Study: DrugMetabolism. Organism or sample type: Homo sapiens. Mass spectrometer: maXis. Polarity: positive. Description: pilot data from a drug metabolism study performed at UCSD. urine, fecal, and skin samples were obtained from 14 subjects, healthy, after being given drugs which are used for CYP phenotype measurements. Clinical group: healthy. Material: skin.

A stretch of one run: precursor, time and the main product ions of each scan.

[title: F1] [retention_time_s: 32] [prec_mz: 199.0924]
m/z (Th) | Height
87.0992 | 2.6
105.0317 | 3.3
108.0440 | 2.6
109.0582 | 4.2
111.0461 | 2.6
112.0276 | 4.5
125.0561 | 5.0
126.0492 | 4.8
128.9532 | 3.2
131.0676 | 3.6
139.0316 | 11.9
140.0439 | 2.6
145.0507 | 4.4
152.0403 | 4.3
152.0657 | 3.9
153.0535 | 3.2
155.0690 | 3.1
156.9747 | 2.6
163.0554 | 2.6
165.0492 | 3.5
168.0181 | 3.9
169.0485 | 3.2
173.0123 | 3.1
176.0149 | 4.4
176.9714 | 4.8
177.9541 | 3.8
180.0516 | 2.6
181.0050 | 3.0
181.0480 | 9.7
181.0882 | 7.3
181.1201 | 3.2
183.0263 | 2.7
183.0684 | 2.6
191.0187 | 3.3
197.0782 | 2.9
199.0925 | 100.0
$$$$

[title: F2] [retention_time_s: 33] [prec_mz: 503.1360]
m/z (Th) | Height
149.0624 | 6.2
153.0757 | 5.9
161.0067 | 6.9
163.0746 | 6.2
207.0165 | 6.5
215.0724 | 6.2
225.0696 | 6.9
233.0900 | 7.2
252.9971 | 6.5
260.0564 | 5.9
261.1050 | 6.2
262.9209 | 11.4
273.1828 | 8.5
288.9949 | 5.6
289.0587 | 10.1
300.9918 | 9.8
318.9991 | 6.9
331.0438 | 6.9
333.0239 | 6.2
337.1068 | 19.0
340.0715 | 12.7
341.0828 | 24.5
348.1223 | 5.9
357.2238 | 8.5
361.0471 | 10.8
375.0700 | 5.9
388.0882 | 5.6
394.4719 | 8.8
403.0571 | 6.9
411.0602 | 9.5
417.0825 | 7.2
438.0965 | 6.5
503.1383 | 100.0
$$$$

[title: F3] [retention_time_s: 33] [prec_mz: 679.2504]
m/z (Th) | Height
163.0666 | 2.4
243.0970 | 4.0
257.0583 | 4.0
266.0548 | 3.3
269.1107 | 3.4
337.1036 | 33.2
337.1594 | 2.3
338.1118 | 16.9
365.1341 | 100.0
365.1870 | 4.0
366.1468 | 24.3
367.0671 | 2.3
368.6609 | 2.4
373.0496 | 2.8
417.1211 | 3.0
439.0342 | 3.3
477.0352 | 2.8
491.8999 | 4.8
502.8885 | 2.7
536.1086 | 2.6
538.9239 | 4.0
542.1432 | 2.3
564.2270 | 3.3
588.0033 | 2.8
617.0759 | 2.8
$$$$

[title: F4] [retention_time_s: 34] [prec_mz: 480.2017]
m/z (Th) | Height
120.0821 | 16.9
157.0405 | 7.2
166.0124 | 5.9
166.0842 | 100.0
167.0831 | 16.6
181.0341 | 9.3
199.0635 | 7.2
241.0427 | 6.9
241.0702 | 9.0
249.0510 | 8.6
261.1129 | 8.3
267.0421 | 7.2
267.1385 | 6.5
271.0389 | 8.3
285.0092 | 11.0
287.9663 | 7.2
305.0539 | 7.2
312.8462 | 5.5
319.9773 | 7.9
337.1048 | 11.4
338.1057 | 20.3
347.0679 | 9.0
349.9093 | 7.2
351.0036 | 10.3
357.0465 | 6.2
361.0394 | 6.5
361.7000 | 6.2
372.8549 | 6.5
388.6578 | 6.2
388.9699 | 9.3
405.0560 | 8.3
423.8242 | 11.4
475.2561 | 6.2
$$$$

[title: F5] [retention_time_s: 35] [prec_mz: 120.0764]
m/z (Th) | Height
93.0781 | 5.1
96.9902 | 6.8
100.1042 | 6.6
103.0510 | 5.1
120.0784 | 100.0
$$$$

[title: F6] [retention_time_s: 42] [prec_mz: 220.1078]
m/z (Th) | Height
82.0580 | 3.3
95.0550 | 2.2
95.0796 | 2.1
101.9971 | 3.3
105.0291 | 12.3
132.0564 | 2.1
132.0741 | 4.1
149.1022 | 2.0
151.0775 | 2.0
152.9528 | 2.2
166.9862 | 2.2
172.9162 | 3.0
172.9404 | 4.1
176.0732 | 2.1
176.1165 | 100.0
177.1190 | 14.2
183.9116 | 2.8
185.0775 | 2.6
187.0342 | 2.4
188.0494 | 2.0
190.9578 | 2.7
191.9434 | 2.1
195.9581 | 2.5
199.0361 | 2.0
202.1343 | 3.0
203.0504 | 2.1
206.0454 | 2.6
218.0700 | 3.2
220.1044 | 17.9
$$$$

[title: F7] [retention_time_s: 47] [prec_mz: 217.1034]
m/z (Th) | Height
99.0399 | 6.3
105.0299 | 14.5
128.9837 | 5.1
133.0957 | 8.7
140.0668 | 5.1
141.0891 | 8.1
157.0019 | 8.1
169.1154 | 6.9
176.9984 | 6.0
181.0863 | 6.6
192.0670 | 6.0
193.0056 | 8.1
195.0501 | 8.7
197.0092 | 5.4
215.0046 | 7.8
215.0240 | 6.6
217.1016 | 100.0
$$$$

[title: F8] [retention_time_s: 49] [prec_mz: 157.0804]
m/z (Th) | Height
79.0469 | 7.8
95.0420 | 6.7
99.0368 | 18.9
106.9908 | 11.3
110.0673 | 8.7
113.0542 | 7.3
133.9774 | 6.7
138.0871 | 5.5
142.9837 | 7.3
157.0799 | 100.0
$$$$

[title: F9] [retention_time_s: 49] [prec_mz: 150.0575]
m/z (Th) | Height
81.8669 | 15.0
105.0267 | 45.0
106.0436 | 13.0
128.0166 | 21.5
150.0606 | 100.0
$$$$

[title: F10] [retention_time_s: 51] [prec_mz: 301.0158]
m/z (Th) | Height
120.0418 | 3.2
140.0668 | 3.5
143.1033 | 2.9
153.0565 | 3.7
154.0395 | 2.7
157.0833 | 3.5
184.0689 | 2.7
185.0832 | 3.7
186.0904 | 24.7
197.0604 | 3.4
203.0487 | 3.7
204.0401 | 3.7
204.1045 | 5.5
220.0425 | 4.0
221.0575 | 100.0
222.0588 | 29.5
223.0542 | 19.5
225.1741 | 4.2
230.9826 | 3.2
239.0411 | 4.0
243.0804 | 5.0
245.0469 | 3.4
253.0334 | 3.1
253.0786 | 6.0
256.0658 | 4.4
261.0062 | 5.0
261.0422 | 2.6
268.9916 | 2.9
269.9937 | 4.4
301.0150 | 16.1
$$$$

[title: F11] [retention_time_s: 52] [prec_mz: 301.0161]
m/z (Th) | Height
105.0307 | 3.3
123.0404 | 2.5
137.0236 | 5.4
151.0384 | 2.6
157.0850 | 8.6
159.0776 | 3.1
168.0549 | 2.9
170.0715 | 3.1
181.0466 | 3.3
186.0879 | 16.0
193.0376 | 5.3
204.0284 | 3.6
209.9663 | 2.6
219.0331 | 2.8
221.0574 | 100.0
222.0597 | 37.6
223.0545 | 17.8
229.0682 | 3.1
229.9862 | 3.5
255.9691 | 2.9
259.2732 | 3.3
281.0589 | 3.1
283.0188 | 2.9
284.9247 | 2.8
299.1698 | 3.8
301.0170 | 19.5
$$$$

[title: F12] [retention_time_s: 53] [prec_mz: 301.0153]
m/z (Th) | Height
89.0170 | 2.1
130.0656 | 2.2
133.0609 | 3.3
142.9353 | 3.2
145.0826 | 2.8
146.0500 | 2.2
163.0768 | 2.5
166.0934 | 3.2
182.0253 | 2.7
183.0460 | 2.7
183.1002 | 2.3
185.0792 | 5.7
186.0867 | 8.2
187.0864 | 4.4
189.0103 | 2.3
194.9729 | 2.7
201.0768 | 2.8
202.1070 | 2.9
203.0670 | 2.3
204.0276 | 6.0
217.1595 | 2.1
220.0542 | 2.8
221.0023 | 3.8
221.0575 | 100.0
222.0608 | 8.1
223.0544 | 21.8
239.0662 | 2.2
253.8924 | 2.2
283.1909 | 2.5
292.9206 | 3.2
301.0142 | 13.2
$$$$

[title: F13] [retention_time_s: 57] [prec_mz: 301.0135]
m/z (Th) | Height
157.0807 | 8.3
167.0631 | 2.1
169.0675 | 2.8
185.0782 | 2.1
186.0885 | 35.7
187.0920 | 2.7
202.1084 | 3.6
204.0333 | 2.7
206.0200 | 6.1
207.9487 | 2.3
211.0594 | 2.2
219.0392 | 2.1
219.8372 | 2.3
221.0569 | 100.0
222.0599 | 17.0
223.0545 | 13.6
225.0810 | 2.1
225.1481 | 2.2
238.9374 | 2.1
255.0650 | 2.9
258.0442 | 2.5
260.9601 | 2.3
261.0267 | 2.2
263.1267 | 3.4
267.1604 | 4.0
276.8513 | 2.8
283.1751 | 3.5
284.1576 | 2.2
294.9768 | 3.2
299.0774 | 2.7
301.0094 | 16.0
$$$$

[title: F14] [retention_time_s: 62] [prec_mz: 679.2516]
m/z (Th) | Height
164.0970 | 4.8
233.0753 | 2.9
337.0531 | 3.5
337.1011 | 57.6
337.1309 | 12.8
338.0931 | 12.3
339.1098 | 12.5
342.1305 | 5.1
352.1068 | 5.3
365.1342 | 100.0
366.1376 | 24.6
367.1347 | 3.9
423.0408 | 4.8
423.1170 | 3.5
446.7685 | 4.6
454.9236 | 3.1
467.0245 | 3.7
486.8116 | 3.3
501.9724 | 3.9
526.7939 | 3.9
538.8386 | 2.9
593.0356 | 2.9
622.9958 | 3.1
677.2039 | 2.9
677.3860 | 3.3
$$$$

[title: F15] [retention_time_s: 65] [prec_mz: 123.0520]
m/z (Th) | Height
79.0513 | 10.1
99.9517 | 6.6
113.9598 | 5.3
123.0516 | 100.0
$$$$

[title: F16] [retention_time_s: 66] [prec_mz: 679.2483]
m/z (Th) | Height
164.0751 | 2.8
211.0989 | 4.7
302.8830 | 3.6
325.0115 | 4.2
335.0175 | 3.2
337.1069 | 39.6
337.1931 | 2.6
337.4105 | 4.1
338.0475 | 2.8
338.1175 | 13.5
344.9174 | 4.5
349.0477 | 3.9
362.1219 | 3.9
365.1370 | 100.0
366.1382 | 30.2
367.1408 | 3.4
368.1385 | 3.4
384.8149 | 2.6
408.8394 | 4.1
420.8390 | 3.4
428.0334 | 3.9
441.1292 | 3.7
466.8481 | 4.1
468.9339 | 2.6
469.9285 | 2.8
472.8136 | 2.9
514.9069 | 2.6
543.8154 | 5.0
553.1719 | 3.6
553.5473 | 4.7
562.8961 | 2.9
588.9827 | 2.8
612.4988 | 2.9
621.4009 | 2.8
622.0441 | 4.7
676.0085 | 3.2
$$$$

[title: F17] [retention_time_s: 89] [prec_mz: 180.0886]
m/z (Th) | Height
84.9594 | 5.3
123.0074 | 8.4
123.0367 | 6.8
135.9391 | 7.5
153.0721 | 9.9
158.0569 | 9.0
162.0763 | 5.3
164.0589 | 8.1
171.0821 | 23.9
173.0809 | 10.2
180.0896 | 100.0
$$$$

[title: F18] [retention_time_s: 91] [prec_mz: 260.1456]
m/z (Th) | Height
84.0387 | 16.8
86.0925 | 21.9
107.0728 | 17.7
123.0756 | 23.5
125.1007 | 23.5
132.1030 | 16.0
139.0957 | 18.5
142.9758 | 13.4
143.1048 | 89.9
144.1095 | 13.4
151.0651 | 16.0
160.9846 | 17.7
162.0773 | 24.4
171.0849 | 24.4
177.0175 | 21.0
180.0912 | 100.0
184.9961 | 19.3
202.1094 | 21.9
205.0420 | 18.5
213.1020 | 18.5
221.0091 | 26.9
231.0802 | 15.1
232.0845 | 22.7
233.0567 | 13.4
241.0414 | 19.3
243.0320 | 13.4
$$$$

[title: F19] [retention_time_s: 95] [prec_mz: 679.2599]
m/z (Th) | Height
183.0976 | 3.1
195.0934 | 2.9
261.1068 | 3.5
337.1058 | 36.5
338.1189 | 6.7
363.9038 | 2.4
365.1377 | 100.0
366.1394 | 12.5
386.1319 | 2.6
394.8470 | 3.1
428.9515 | 2.1
431.1298 | 2.0
483.7992 | 2.0
483.9588 | 3.2
491.1774 | 2.0
502.5091 | 3.1
507.9766 | 2.3
534.0334 | 2.6
594.0114 | 2.6
596.1766 | 2.0
600.8480 | 2.6
631.9183 | 2.0
667.0668 | 2.0
$$$$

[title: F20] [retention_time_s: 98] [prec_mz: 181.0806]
m/z (Th) | Height
84.9532 | 6.6
88.9269 | 9.5
91.0470 | 5.1
99.0169 | 5.8
99.0387 | 4.6
112.9509 | 4.1
124.0452 | 6.8
130.9674 | 8.0
141.9569 | 18.2
144.0590 | 7.1
146.1057 | 3.9
155.0379 | 4.1
159.9630 | 19.7
161.0373 | 4.9
163.0653 | 6.6
165.0359 | 3.9
170.9677 | 4.9
177.9775 | 3.9
181.0805 | 100.0
$$$$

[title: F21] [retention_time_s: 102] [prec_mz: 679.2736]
m/z (Th) | Height
181.0854 | 4.4
233.0641 | 2.5
244.0998 | 2.3
261.0431 | 2.8
336.8898 | 2.5
337.1043 | 38.1
338.1126 | 13.6
340.0367 | 3.5
365.1362 | 100.0
366.1405 | 30.2
367.1357 | 2.5
367.1634 | 3.2
383.1175 | 2.6
392.0026 | 2.9
405.0809 | 3.1
407.9576 | 2.6
436.9868 | 3.2
469.0552 | 3.6
474.8106 | 2.6
487.9958 | 3.6
518.9810 | 2.9
522.9686 | 4.1
551.5441 | 3.9
573.2781 | 2.5
579.0297 | 2.6
621.9887 | 2.9
632.9958 | 2.3
647.4557 | 4.1
$$$$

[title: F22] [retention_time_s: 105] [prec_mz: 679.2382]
m/z (Th) | Height
164.0779 | 5.1
169.0782 | 4.0
243.1049 | 6.8
261.1024 | 4.7
331.0644 | 6.0
337.1028 | 42.8
338.0702 | 5.3
338.1081 | 21.7
354.1237 | 4.7
363.1597 | 4.3
365.1364 | 100.0
366.1419 | 30.4
366.9746 | 4.9
367.1326 | 8.1
382.0867 | 3.6
384.9555 | 4.9
387.0655 | 3.4
404.8445 | 4.0
414.9958 | 5.5
416.7775 | 4.5
417.0681 | 4.3
418.9348 | 3.4
419.1336 | 5.1
431.1662 | 4.7
444.0989 | 6.6
482.5750 | 5.7
498.0130 | 4.7
498.9761 | 5.7
516.7506 | 7.4
548.9333 | 3.8
561.1678 | 4.5
563.9392 | 7.0
644.0351 | 3.4
644.7015 | 5.1
$$$$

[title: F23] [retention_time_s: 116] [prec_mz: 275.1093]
m/z (Th) | Height
95.0422 | 5.5
97.0548 | 8.4
109.0934 | 9.5
120.0387 | 5.2
125.0743 | 7.4
138.0500 | 17.2
139.1597 | 7.6
145.1085 | 5.5
165.0925 | 7.4
179.0218 | 6.8
181.0711 | 7.1
212.9355 | 4.6
228.1250 | 7.1
241.1122 | 6.8
241.1441 | 6.5
253.9694 | 7.9
255.0673 | 8.4
257.0913 | 11.4
275.1096 | 100.0
$$$$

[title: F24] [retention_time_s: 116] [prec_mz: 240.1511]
m/z (Th) | Height
89.0552 | 100.0
105.0177 | 7.1
112.0252 | 10.2
121.0266 | 8.8
125.0911 | 8.5
133.0822 | 74.9
134.0864 | 9.9
137.0913 | 5.8
151.0839 | 9.5
155.0693 | 5.4
163.0736 | 21.8
167.0476 | 9.9
177.1062 | 21.8
178.9838 | 8.2
180.0422 | 5.8
181.0435 | 6.1
195.1258 | 6.1
195.1477 | 12.6
217.0681 | 9.5
223.1655 | 7.1
233.0758 | 7.8
$$$$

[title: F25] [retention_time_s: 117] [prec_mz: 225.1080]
m/z (Th) | Height
105.0311 | 7.9
109.0993 | 7.6
133.0976 | 7.6
139.0393 | 6.8
149.1369 | 11.5
154.9630 | 5.9
160.0560 | 7.4
160.9868 | 5.9
161.9609 | 7.4
163.0238 | 6.5
168.0575 | 12.6
173.0475 | 6.2
178.0725 | 12.1
181.0627 | 6.2
182.9151 | 7.4
185.9580 | 5.3
191.1327 | 4.7
196.0435 | 7.9
201.9186 | 5.9
203.0935 | 8.5
209.1283 | 6.8
209.1524 | 5.3
212.0135 | 6.5
213.9633 | 6.5
216.0271 | 9.7
223.0892 | 5.0
225.1091 | 100.0
$$$$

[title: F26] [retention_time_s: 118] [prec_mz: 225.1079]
m/z (Th) | Height
111.0702 | 7.4
121.0617 | 6.5
123.0759 | 7.7
135.1151 | 6.8
141.9486 | 8.9
145.0970 | 8.6
176.0607 | 8.0
179.1101 | 6.8
183.0627 | 5.9
207.0350 | 8.9
225.1073 | 100.0
$$$$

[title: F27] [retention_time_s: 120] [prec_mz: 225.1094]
m/z (Th) | Height
105.0261 | 4.9
105.0819 | 3.3
131.0255 | 4.7
131.9713 | 3.3
149.0923 | 4.1
165.1597 | 5.7
166.1317 | 3.5
169.0816 | 5.5
178.9483 | 3.5
182.9596 | 3.7
186.9660 | 5.5
189.1179 | 3.7
191.1016 | 5.5
195.0247 | 4.5
196.1245 | 3.3
198.0423 | 6.3
200.9636 | 4.1
204.9592 | 6.1
206.1201 | 5.7
207.1340 | 5.3
209.0886 | 7.9
209.1232 | 4.1
215.0585 | 8.5
218.9520 | 3.3
223.0885 | 8.5
225.1079 | 100.0
$$$$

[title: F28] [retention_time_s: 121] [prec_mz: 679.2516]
m/z (Th) | Height
139.0334 | 3.0
193.0316 | 3.9
217.0617 | 4.6
221.0809 | 3.1
233.0813 | 4.1
238.1140 | 3.0
239.0644 | 5.3
253.1037 | 3.3
259.0588 | 5.2
291.0925 | 3.8
337.1046 | 58.0
338.1074 | 13.5
339.1147 | 5.7
340.9264 | 2.5
346.9261 | 2.5
363.1482 | 3.3
365.1353 | 100.0
366.1374 | 35.2
366.6823 | 3.3
392.0393 | 5.2
414.9799 | 4.2
434.9945 | 3.0
478.8391 | 3.6
511.5113 | 4.4
513.0275 | 2.8
513.5943 | 5.3
527.5619 | 3.6
535.0275 | 2.8
555.5268 | 3.3
578.1160 | 2.7
582.0133 | 3.1
622.0110 | 3.0
622.9368 | 3.0
635.6772 | 5.7
638.0505 | 3.6
640.6888 | 5.8
$$$$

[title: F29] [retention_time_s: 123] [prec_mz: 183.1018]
m/z (Th) | Height
90.9427 | 5.8
99.0267 | 9.0
106.9361 | 6.8
113.9599 | 7.4
121.0970 | 5.5
123.0739 | 15.5
125.0548 | 21.3
137.0914 | 15.8
140.9533 | 10.3
141.0829 | 13.2
141.9546 | 22.3
151.0655 | 9.7
155.1008 | 18.7
156.0755 | 6.5
156.1060 | 6.1
158.0119 | 6.1
159.9316 | 6.1
159.9668 | 19.0
160.0509 | 9.7
160.9896 | 9.4
163.0265 | 9.0
165.0898 | 49.4
177.8652 | 5.2
183.0985 | 100.0
$$$$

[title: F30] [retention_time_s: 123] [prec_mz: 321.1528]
m/z (Th) | Height
139.0335 | 2.9
139.0728 | 4.0
149.0569 | 4.0
165.1237 | 3.5
183.0265 | 3.2
183.0467 | 3.2
186.0407 | 3.2
191.0681 | 3.4
217.0834 | 2.9
233.0672 | 3.4
237.0198 | 2.5
251.0390 | 4.9
251.1168 | 4.2
260.0957 | 3.7
264.9911 | 5.5
276.0280 | 4.0
277.1063 | 3.1
299.0040 | 3.5
302.0646 | 5.1
303.1024 | 2.8
303.1397 | 66.9
304.1452 | 13.5
305.0177 | 4.8
305.1429 | 4.5
306.3051 | 3.2
319.1441 | 4.5
321.1519 | 100.0
$$$$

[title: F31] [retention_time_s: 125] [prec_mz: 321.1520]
m/z (Th) | Height
97.0603 | 2.0
118.0810 | 1.8
120.0658 | 1.5
160.9500 | 2.9
167.0954 | 1.6
169.0866 | 2.2
191.0406 | 2.2
204.0435 | 2.0
213.0446 | 2.0
213.0778 | 2.8
215.0579 | 2.3
221.0328 | 2.2
228.9647 | 1.8
237.1019 | 1.8
247.0075 | 2.1
253.0776 | 2.5
277.0842 | 2.0
278.1097 | 2.1
280.1748 | 2.0
283.1602 | 2.0
303.1412 | 49.4
304.1543 | 7.1
305.1414 | 1.8
319.1345 | 6.9
319.1911 | 2.6
321.1528 | 100.0
$$$$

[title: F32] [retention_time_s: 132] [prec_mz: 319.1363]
m/z (Th) | Height
101.0167 | 3.7
127.0298 | 3.2
149.0582 | 2.4
179.1077 | 3.0
186.1332 | 3.7
187.0390 | 2.7
187.1345 | 2.2
188.0547 | 2.8
189.0697 | 3.2
194.0695 | 4.0
201.1198 | 3.7
207.0601 | 3.7
217.0324 | 2.3
218.0965 | 2.9
219.0974 | 4.0
231.0841 | 2.5
233.0055 | 2.2
246.9754 | 2.3
248.9870 | 3.2
261.0825 | 2.9
261.1303 | 3.2
265.0436 | 6.2
266.1106 | 2.4
271.1005 | 4.0
300.1829 | 3.4
303.1238 | 4.0
304.1382 | 2.3
317.1053 | 3.3
319.1360 | 100.0
$$$$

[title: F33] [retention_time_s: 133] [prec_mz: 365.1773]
m/z (Th) | Height
139.0417 | 2.3
141.0525 | 1.7
151.0400 | 2.0
152.1044 | 1.5
166.0194 | 2.7
184.0650 | 1.9
185.0805 | 9.4
186.0988 | 1.5
202.0828 | 2.0
204.9760 | 1.8
207.0513 | 2.1
215.0192 | 1.5
215.1355 | 1.6
218.0963 | 1.7
219.0136 | 2.1
230.0310 | 1.5
243.1005 | 1.6
246.9617 | 2.3
249.1122 | 1.9
251.0908 | 2.3
261.0667 | 1.7
276.0711 | 1.5
289.1466 | 1.6
292.0988 | 2.9
324.1861 | 1.5
329.1136 | 1.3
330.2090 | 2.3
338.9704 | 1.8
347.1666 | 35.3
348.1672 | 7.5
363.1597 | 11.2
365.1760 | 100.0
$$$$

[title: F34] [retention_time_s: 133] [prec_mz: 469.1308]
m/z (Th) | Height
105.0668 | 3.7
123.0403 | 3.6
123.0506 | 4.0
146.0501 | 3.2
187.0727 | 4.3
204.0866 | 5.1
223.0640 | 3.3
255.1425 | 3.7
256.1241 | 3.5
265.1133 | 3.3
281.1028 | 3.2
289.0886 | 3.6
293.1376 | 3.7
294.1076 | 4.6
296.0756 | 4.0
311.1502 | 3.6
319.0941 | 3.6
329.0874 | 3.7
354.0717 | 3.5
355.1078 | 3.3
360.1190 | 3.7
366.1462 | 3.5
367.1181 | 4.6
377.1191 | 3.7
388.0910 | 3.9
394.1064 | 3.6
407.1241 | 11.6
409.1224 | 7.3
421.1622 | 3.3
421.2664 | 3.6
424.0952 | 3.7
427.1716 | 3.6
427.6573 | 4.4
438.1292 | 5.4
454.2550 | 4.0
469.1304 | 100.0
$$$$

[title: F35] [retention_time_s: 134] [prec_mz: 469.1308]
m/z (Th) | Height
84.0806 | 5.0
116.0661 | 4.8
123.0543 | 6.0
147.0168 | 4.8
163.0554 | 5.5
167.0656 | 14.2
213.0581 | 6.4
224.0883 | 6.0
236.1557 | 7.3
241.1388 | 17.6
242.1453 | 6.2
250.1204 | 5.0
255.1061 | 5.5
261.1119 | 5.5
262.1116 | 4.8
264.1189 | 7.3
267.0753 | 5.5
281.1065 | 5.5
285.1620 | 5.7
287.1232 | 7.3
289.0481 | 5.3
295.1148 | 5.3
306.1488 | 6.4
310.0941 | 5.3
319.1542 | 5.7
325.0994 | 6.4
347.0722 | 5.0
352.1310 | 6.4
369.1201 | 7.6
379.0735 | 6.0
407.1336 | 6.4
443.0878 | 5.3
446.2350 | 6.6
450.1310 | 7.1
455.2229 | 5.0
469.1329 | 100.0
$$$$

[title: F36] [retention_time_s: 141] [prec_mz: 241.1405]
m/z (Th) | Height
84.0366 | 4.1
84.0508 | 6.1
87.0343 | 4.2
88.0333 | 5.0
113.0514 | 3.3
126.0518 | 39.1
127.0586 | 5.7
137.0906 | 5.0
161.0787 | 5.7
163.1063 | 5.0
166.0856 | 6.1
176.0726 | 3.1
179.1406 | 4.2
180.0767 | 5.7
182.1234 | 8.3
197.1317 | 3.3
205.0997 | 4.2
207.1350 | 4.6
212.1260 | 5.2
213.0394 | 4.1
215.0731 | 2.9
219.1125 | 4.6
223.0893 | 4.1
223.1176 | 17.5
225.1530 | 4.8
239.1481 | 6.4
241.1399 | 100.0
$$$$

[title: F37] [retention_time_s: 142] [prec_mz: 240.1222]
m/z (Th) | Height
81.0650 | 5.8
105.0265 | 3.9
117.0871 | 4.6
125.0061 | 3.9
126.0506 | 19.5
135.0536 | 3.5
141.0889 | 3.9
142.9409 | 2.8
151.0722 | 4.9
154.0889 | 3.9
155.0665 | 4.7
163.0727 | 16.2
170.9765 | 3.9
177.0909 | 2.7
177.1263 | 3.1
181.0824 | 2.7
185.9865 | 4.1
189.0212 | 6.1
197.1293 | 3.1
205.0796 | 6.1
207.1296 | 2.7
211.0988 | 3.1
219.0507 | 3.6
221.1136 | 2.7
223.1068 | 19.3
224.1099 | 3.0
230.8544 | 2.5
240.1237 | 100.0
$$$$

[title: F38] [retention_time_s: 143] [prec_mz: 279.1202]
m/z (Th) | Height
83.0788 | 6.6
103.0299 | 8.6
139.0501 | 11.7
141.0514 | 4.2
141.0878 | 10.3
145.0124 | 4.9
152.0693 | 5.6
159.1181 | 5.6
177.0840 | 7.8
187.1222 | 6.8
196.0586 | 5.4
196.0973 | 6.1
201.0736 | 7.3
209.0718 | 6.8
213.0777 | 4.6
215.0167 | 3.9
219.0955 | 4.6
231.0437 | 7.1
232.0771 | 7.8
234.1070 | 6.1
236.9754 | 4.6
241.0149 | 4.4
243.1218 | 4.6
243.1575 | 5.9
248.0452 | 7.1
256.1232 | 5.9
261.1048 | 6.4
262.8254 | 5.4
263.1341 | 10.5
264.0841 | 4.6
270.0869 | 5.4
277.1901 | 5.4
279.1213 | 100.0
$$$$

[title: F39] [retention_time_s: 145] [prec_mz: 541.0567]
m/z (Th) | Height
156.0079 | 30.6
181.0464 | 3.6
249.1071 | 2.6
267.1571 | 3.5
271.0320 | 100.0
272.0310 | 9.0
273.0336 | 11.6
281.1342 | 2.3
283.1516 | 11.1
284.1485 | 2.1
479.2455 | 13.8
480.2321 | 2.7
539.2833 | 3.7
$$$$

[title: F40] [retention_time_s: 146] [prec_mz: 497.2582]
m/z (Th) | Height
103.0340 | 2.6
128.0401 | 3.7
139.1103 | 3.1
149.0543 | 2.6
181.0447 | 3.9
194.0899 | 5.5
209.0760 | 2.7
228.0636 | 2.9
233.0806 | 5.8
249.1108 | 7.1
252.0894 | 3.7
269.1341 | 2.7
271.0291 | 7.4
271.1013 | 2.7
277.1217 | 3.8
283.1129 | 3.3
283.1505 | 8.1
284.1465 | 6.2
285.1147 | 3.1
319.1877 | 2.7
327.2091 | 2.7
331.1570 | 3.2
337.1059 | 6.3
337.1367 | 3.1
348.0839 | 2.6
364.0928 | 3.8
372.1276 | 2.8
439.0658 | 2.7
440.1422 | 3.5
453.2004 | 15.7
479.2487 | 13.3
480.2490 | 5.7
495.1460 | 2.8
495.1870 | 2.9
495.2375 | 5.6
497.2560 | 100.0
$$$$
